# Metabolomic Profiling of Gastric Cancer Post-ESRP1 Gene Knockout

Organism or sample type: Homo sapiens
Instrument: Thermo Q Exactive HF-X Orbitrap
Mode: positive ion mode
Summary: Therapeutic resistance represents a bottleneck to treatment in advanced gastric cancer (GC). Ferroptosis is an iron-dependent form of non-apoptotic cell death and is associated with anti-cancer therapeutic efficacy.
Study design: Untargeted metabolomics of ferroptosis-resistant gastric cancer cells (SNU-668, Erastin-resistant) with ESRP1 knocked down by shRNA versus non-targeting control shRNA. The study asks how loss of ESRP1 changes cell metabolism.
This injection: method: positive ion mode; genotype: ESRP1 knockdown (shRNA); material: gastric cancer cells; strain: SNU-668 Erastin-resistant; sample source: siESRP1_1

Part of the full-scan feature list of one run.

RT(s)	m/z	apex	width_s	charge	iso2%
367	462.2747	9.0e5	2	-	-
367	303.0582	8.8e5	3	-	-
367	132.0807	8.5e5	4	-	-
368	447.2914	4.5e6	3	-	-
368	207.0986	1.7e6	7	-	-
368	246.2423	1.1e6	4	-	-
368	313.2366	7.8e5	5	-	-
368	258.2784	4.6e6	3	-	-
368	471.2650	1.2e6	2	-	-
368	113.9638	9.9e5	10	-	-
368	241.1728	9.1e6	3	1	-
368	451.2747	5.4e6	3	1	-
368	493.2592	3.6e6	3	-	-
368	395.3084	3.5e6	3	-	-
368	341.2771	2.0e6	2	-	-
368	476.3143	2.0e6	2	-	-
368	495.3459	1.9e6	2	-	-
368	376.2917	1.8e6	3	-	-
368	170.0962	1.8e6	3	-	-
368	581.0879	1.6e6	2	-	-
368	272.2942	1.5e6	5	-	-
368	268.2630	1.4e6	13	-	-
368	473.2636	1.3e6	5	-	-
368	156.0104	9.8e5	10	-	-
368	125.1122	8.1e5	12	-	-
369	260.1673	2.5e6	3	-	-
369	579.0907	1.2e6	2	-	-
369	133.1011	1.1e6	7	-	-
369	515.2410	1.1e6	3	-	-
369	416.3361	3.3e6	3	-	-
369	264.2681	1.4e6	7	-	-
369	279.1011	1.3e6	5	-	-
369	282.2956	1.3e6	6	-	-
369	104.1153	9.1e5	5	-	-
369	274.2645	8.1e5	7	-	-
370	83.0608	5.4e6	41	-	-
370	110.0202	5.3e6	22	-	-
370	448.3411	4.0e6	3	1	-
370	369.3470	1.9e6	3	-	-
370	94.5471	1.4e6	5	-	-
370	295.1873	9.3e5	2	-	-
370	424.3412	7.3e6	4	-	-
370	386.3254	4.5e6	3	1	-
370	452.3206	4.2e6	2	-	-
370	474.3565	3.5e6	3	-	-
370	442.3514	2.6e6	4	-	-
370	266.2835	2.2e6	5	-	-
370	702.5035	9.3e5	4	-	-
371	415.3014	6.5e6	2	1	-
371	327.2132	5.3e6	3	-	-
371	457.2758	5.2e6	3	1	-
371	294.2420	3.6e6	6	1	-
371	151.0724	3.6e6	3	-	-
371	385.2549	2.5e6	3	-	-
371	445.3121	2.5e6	3	-	-
371	195.0984	2.4e6	3	-	-
371	197.0369	1.9e6	21	-	-
371	358.3670	1.3e6	2	-	-
371	299.1746	1.2e6	4	-	-
371	522.3541	9.8e5	4	-	-
371	139.9878	9.5e5	21	-	-
371	269.2007	9.1e5	9	-	-
371	97.1014	8.3e5	3	-	-
371	269.1716	8.0e5	6	-	-
371	83.0860	7.7e6	31	-	-
371	355.2444	6.3e6	3	1	-
371	412.3411	4.5e6	3	1	-
371	84.0953	4.1e6	23	-	-
371	418.3880	3.8e6	3	1	-
371	239.1610	3.7e6	3	-	-
371	433.1766	2.7e6	3	-	-
371	357.2591	2.3e6	2	-	-
371	281.2944	2.2e6	3	-	-
371	225.1453	2.0e6	3	-	-
371	714.4914	1.7e6	2	-	-
371	79.0421	1.4e6	22	-	-
371	261.1303	1.2e6	15	-	-
371	387.2706	1.1e6	2	-	-
371	351.2132	8.2e5	3	-	-
372	184.1119	1.0e6	2	-	-
372	113.0599	9.3e5	5	-	-
372	300.2889	1.3e7	3	1	-
372	186.1849	8.9e6	3	-	-
372	342.3721	4.1e6	3	1	-
372	281.1642	3.5e6	4	-	-
372	84.0677	2.6e6	5	-	-
372	89.0713	1.4e6	32	-	-
372	252.2680	1.3e6	3	-	-
372	804.5510	1.1e6	10	-	-
372	130.0651	9.7e5	4	-	-
372	456.3237	9.6e5	9	-	-
373	475.3233	3.1e6	6	-	-
373	425.3432	2.8e6	5	-	-
373	341.2684	2.2e6	2	-	-
373	107.9670	2.2e6	22	-	-
373	89.5071	1.6e6	10	-	-
373	422.3229	1.5e6	3	-	-
373	477.3774	1.1e6	4	-	-
373	270.3148	9.7e5	3	-	-
373	357.2236	2.4e6	3	-	-
373	424.2502	2.2e6	3	-	-
373	708.4875	1.5e6	2	-	-
373	316.2240	1.3e6	5	-	-
373	277.2156	1.1e6	16	-	-
373	328.3204	9.0e5	2	-	-
373	213.9827	7.8e5	7	-	-
374	323.2109	4.5e6	3	1	-
374	542.3229	1.9e6	4	1	-
374	270.2422	1.5e6	8	-	-
374	235.1689	1.1e6	4	-	-
374	329.1658	9.4e5	7	-	-
374	110.5219	8.3e5	4	-	-
374	664.4607	2.2e6	4	-	-
374	360.3616	1.6e6	2	-	-
374	85.0289	1.1e6	2	-	-
374	669.4158	1.1e6	2	-	-
374	408.2922	9.7e5	4	-	-
375	286.3097	8.5e6	4	1	-
375	212.2005	6.2e6	3	-	-
375	500.2758	3.5e6	4	1	-
375	378.2478	3.1e6	3	-	-
375	172.9561	3.1e6	18	-	-
375	268.2994	3.1e6	4	-	-
375	444.3672	2.9e6	3	-	-
375	620.4360	2.6e6	3	1	-
375	522.2583	1.3e6	2	-	-
375	359.2573	1.2e6	3	-	-
375	470.3833	9.3e5	2	-	-
375	414.3567	7.4e6	3	1	-
375	399.1770	6.5e6	3	1	-
375	428.3806	4.6e6	8	1	-
375	576.4097	2.4e6	3	-	-
375	259.1528	2.0e6	6	-	-
375	312.3254	1.7e6	8	-	-
375	86.0604	8.3e5	4	-	-
375	209.0805	1.1e7	3	1	-
375	317.1142	6.1e6	3	1	-
375	191.0700	4.8e6	3	-	-
375	205.0856	3.3e6	3	-	-
375	167.0337	2.4e6	3	-	-
375	121.0285	2.4e6	4	-	-
375	532.3823	2.2e6	3	-	-
375	190.0496	2.0e6	3	-	-
376	493.3122	2.1e6	3	-	-
376	313.2366	1.4e6	4	-	-
376	331.2082	1.2e6	13	-	-
376	303.2312	9.8e5	7	-	-
376	402.3933	6.9e6	3	1	-
376	261.2208	6.5e6	4	1	-
376	84.0783	3.5e6	6	-	-
376	334.2135	3.2e6	4	-	-
376	335.2184	3.1e6	3	-	-
376	449.2862	2.5e6	3	-	-
376	255.2429	2.1e6	3	-	-
376	446.4194	2.0e6	2	-	-
376	243.2102	1.7e6	2	-	-
376	444.3309	1.5e6	2	-	-
376	452.3715	1.3e6	5	-	-
376	440.3722	9.1e5	2	-	-
377	548.2736	2.9e6	2	-	-
377	150.1123	2.9e6	28	-	-
377	385.2728	2.6e6	4	-	-
377	405.2601	2.1e6	3	-	-
377	766.5293	1.6e6	2	-	-
377	322.2723	1.3e6	5	-	-
377	248.2450	8.0e5	4	-	-
377	282.1414	7.7e5	2	-	-
377	526.2920	8.2e6	4	1	-
377	678.4769	3.7e6	3	1	-
377	722.5036	2.4e6	3	-	-
377	329.1582	1.7e6	3	-	-
377	111.0079	1.5e6	2	-	-
377	129.0182	1.4e6	6	-	-
377	312.3618	1.3e6	2	-	-
377	139.0025	1.3e6	3	-	-
378	441.1876	6.5e6	3	1	-
378	468.3077	5.9e6	3	1	-
378	634.4511	4.9e6	4	1	-
378	454.3879	4.8e6	4	1	-
378	228.1955	2.3e6	5	-	-
378	568.3387	2.1e6	3	-	-
378	683.4331	1.9e6	3	-	-
378	463.2919	1.5e6	2	-	-
378	490.2894	1.4e6	5	-	-
378	276.2316	9.1e6	6	1	-
378	452.2762	6.7e6	4	1	-
378	382.4399	5.1e6	4	1	-
378	361.2728	4.5e6	3	-	-
378	311.2575	3.1e6	4	-	-
378	122.1257	2.5e6	41	-	-
378	639.4067	2.1e6	3	-	-
378	595.3806	1.9e6	4	-	-
378	317.2102	1.8e6	4	-	-
378	314.3411	1.5e6	4	-	-
378	540.2474	9.6e5	3	-	-
379	502.2920	1.4e7	3	1	-
379	226.2162	1.0e7	4	1	-
379	288.1986	7.6e6	5	1	-
379	399.2707	7.2e6	3	-	-
379	517.3700	7.1e6	3	1	-
